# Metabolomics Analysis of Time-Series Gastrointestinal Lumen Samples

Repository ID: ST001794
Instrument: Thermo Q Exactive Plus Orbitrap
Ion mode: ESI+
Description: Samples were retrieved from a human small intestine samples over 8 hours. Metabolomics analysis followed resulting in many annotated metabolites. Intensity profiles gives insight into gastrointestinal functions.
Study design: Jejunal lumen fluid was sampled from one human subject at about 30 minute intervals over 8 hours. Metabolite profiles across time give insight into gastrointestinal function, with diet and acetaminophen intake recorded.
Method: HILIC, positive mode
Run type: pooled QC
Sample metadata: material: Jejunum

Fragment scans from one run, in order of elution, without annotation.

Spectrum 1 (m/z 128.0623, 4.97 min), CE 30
81.1850 [3] / 98.0982 [3] / 128.0623 [100]

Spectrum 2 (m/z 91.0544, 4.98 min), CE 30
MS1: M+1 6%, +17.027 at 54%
65.0388 [14] / 91.0544 [100]

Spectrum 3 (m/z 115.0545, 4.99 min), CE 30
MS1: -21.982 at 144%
51.3196 [4] / 72.0811 [15] / 79.7225 [4] / 115.0546 [100]

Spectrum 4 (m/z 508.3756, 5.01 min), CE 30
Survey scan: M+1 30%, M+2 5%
59.0607 [100]

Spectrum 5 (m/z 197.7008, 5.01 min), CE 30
83.0859 [100]

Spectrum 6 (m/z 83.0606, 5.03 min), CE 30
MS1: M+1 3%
56.0499 [2] / 83.0606 [100]

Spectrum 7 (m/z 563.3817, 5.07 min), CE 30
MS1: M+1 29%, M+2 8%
114.0665 [100]

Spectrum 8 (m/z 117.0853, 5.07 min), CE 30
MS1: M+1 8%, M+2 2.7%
75.0634 [1] / 89.0903 [9] / 107.1009 [3] / 117.0853 [100]

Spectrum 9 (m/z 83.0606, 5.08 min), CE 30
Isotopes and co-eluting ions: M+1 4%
56.0499 [2] / 83.0605 [100]

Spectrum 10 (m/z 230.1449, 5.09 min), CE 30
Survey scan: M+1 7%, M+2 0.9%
114.0665 [100] / 117.0853 [100] / 230.1413 [5]

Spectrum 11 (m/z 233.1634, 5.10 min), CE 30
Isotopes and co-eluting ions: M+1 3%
117.0853 [100]

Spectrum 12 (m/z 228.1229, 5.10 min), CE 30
114.0664 [100] / 115.0703 [74]

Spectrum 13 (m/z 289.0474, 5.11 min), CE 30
175.9900 [5] / 193.9991 [100] / 289.0476 [92]

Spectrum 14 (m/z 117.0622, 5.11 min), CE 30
75.0634 [13] / 89.0903 [100] / 107.1008 [16]

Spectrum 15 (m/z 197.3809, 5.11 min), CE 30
95.0855 [100]

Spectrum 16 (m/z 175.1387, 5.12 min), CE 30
59.0607 [100] / 117.0851 [6]

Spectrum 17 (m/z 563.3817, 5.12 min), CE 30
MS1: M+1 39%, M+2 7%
114.0664 [100]

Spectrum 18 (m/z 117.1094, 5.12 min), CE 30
75.0633 [18] / 89.0903 [100] / 107.1009 [15]

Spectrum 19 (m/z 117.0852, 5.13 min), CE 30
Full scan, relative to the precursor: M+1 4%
75.0634 [1] / 89.0903 [11] / 107.1010 [1] / 117.0852 [100]

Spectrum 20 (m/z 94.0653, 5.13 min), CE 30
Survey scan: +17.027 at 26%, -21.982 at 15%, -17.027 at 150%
67.0545 [1] / 94.0653 [100]

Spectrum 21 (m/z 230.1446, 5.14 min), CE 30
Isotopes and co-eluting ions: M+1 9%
114.0664 [100] / 117.0852 [93] / 230.1413 [8]

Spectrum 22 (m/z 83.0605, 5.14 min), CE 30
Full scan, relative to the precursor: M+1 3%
56.0499 [2] / 83.0605 [100]

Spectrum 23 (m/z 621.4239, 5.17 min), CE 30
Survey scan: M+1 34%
114.0665 [100]

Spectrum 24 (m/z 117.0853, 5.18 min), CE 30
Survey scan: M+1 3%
75.0635 [1] / 89.0903 [10] / 107.1005 [1] / 117.0853 [100]

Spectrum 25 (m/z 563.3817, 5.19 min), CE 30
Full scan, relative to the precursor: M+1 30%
114.0665 [100]

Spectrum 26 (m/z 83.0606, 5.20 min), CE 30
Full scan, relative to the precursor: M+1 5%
56.0499 [2] / 83.0606 [100]

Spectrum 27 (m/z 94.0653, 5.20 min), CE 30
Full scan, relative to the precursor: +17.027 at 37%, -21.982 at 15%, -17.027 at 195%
67.0545 [1] / 94.0654 [100]

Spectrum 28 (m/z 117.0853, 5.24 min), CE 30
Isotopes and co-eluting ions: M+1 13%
75.0637 [1] / 89.0903 [9] / 107.1010 [3] / 117.0853 [100]

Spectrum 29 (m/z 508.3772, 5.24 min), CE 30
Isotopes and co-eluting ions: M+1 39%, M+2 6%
59.0608 [100] / 454.3347 [8]

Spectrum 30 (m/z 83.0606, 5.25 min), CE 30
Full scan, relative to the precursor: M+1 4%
56.0499 [2] / 83.0605 [100]

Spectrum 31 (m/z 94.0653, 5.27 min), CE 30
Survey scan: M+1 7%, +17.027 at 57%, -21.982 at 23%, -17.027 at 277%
67.0545 [1] / 94.0653 [100]

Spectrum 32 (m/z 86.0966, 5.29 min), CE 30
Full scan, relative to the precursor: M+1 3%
69.0701 [7] / 86.0966 [100]

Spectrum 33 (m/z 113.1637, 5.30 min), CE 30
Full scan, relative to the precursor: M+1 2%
70.0654 [54] / 81.0436 [24] / 86.9678 [21] / 96.0810 [100]

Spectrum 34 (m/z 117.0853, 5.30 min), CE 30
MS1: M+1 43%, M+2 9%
72.0450 [2] / 74.0967 [1] / 89.0902 [8] / 117.0852 [100]

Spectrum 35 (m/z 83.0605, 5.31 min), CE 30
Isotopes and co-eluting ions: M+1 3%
56.0499 [2] / 83.0606 [100]

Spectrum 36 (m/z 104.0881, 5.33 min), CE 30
58.0655 [8] / 60.0811 [100]

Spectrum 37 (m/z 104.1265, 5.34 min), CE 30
58.0655 [8] / 60.0811 [100]

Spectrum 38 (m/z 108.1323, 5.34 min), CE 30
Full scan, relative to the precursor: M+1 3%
58.0655 [2] / 60.0811 [12] / 61.0874 [8] / 108.1323 [100]

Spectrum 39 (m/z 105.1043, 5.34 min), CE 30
58.0655 [5] / 59.0688 [8] / 60.0811 [72] / 61.0845 [100]

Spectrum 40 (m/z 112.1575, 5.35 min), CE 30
69.0448 [23] / 70.0653 [31] / 95.0242 [100]

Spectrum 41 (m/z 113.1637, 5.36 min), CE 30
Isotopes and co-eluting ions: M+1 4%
66.1155 [1] / 69.1375 [27] / 113.1637 [100]

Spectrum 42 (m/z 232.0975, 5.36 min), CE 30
58.0217 [1] / 58.0254 [1] / 141.0008 [1] / 142.0036 [1] / 158.0277 [1] / 159.0308 [2] / 215.0926 [2] / 232.0974 [100]

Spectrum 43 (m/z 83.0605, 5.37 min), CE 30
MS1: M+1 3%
56.0499 [2] / 83.0605 [100]

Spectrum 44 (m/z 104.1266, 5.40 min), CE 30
58.0655 [8] / 60.0811 [100]

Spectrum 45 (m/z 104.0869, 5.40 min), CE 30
58.0654 [7] / 60.0811 [100]

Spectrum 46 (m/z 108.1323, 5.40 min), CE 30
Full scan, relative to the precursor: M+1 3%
58.0655 [2] / 60.0811 [12] / 61.0873 [7] / 108.1323 [100]

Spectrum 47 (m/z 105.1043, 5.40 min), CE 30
58.0655 [5] / 59.0687 [9] / 60.0811 [75] / 61.0844 [100]

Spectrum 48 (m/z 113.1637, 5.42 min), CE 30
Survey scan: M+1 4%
66.1157 [1] / 69.1375 [27] / 113.1637 [100]

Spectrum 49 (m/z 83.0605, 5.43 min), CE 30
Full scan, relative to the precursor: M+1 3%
56.0498 [2] / 83.0605 [100]

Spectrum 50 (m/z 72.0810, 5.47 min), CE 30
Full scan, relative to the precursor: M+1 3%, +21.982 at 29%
55.0546 [2] / 72.0810 [100]

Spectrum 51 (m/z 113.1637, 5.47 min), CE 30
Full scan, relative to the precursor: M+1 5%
70.0654 [100] / 96.0810 [80]
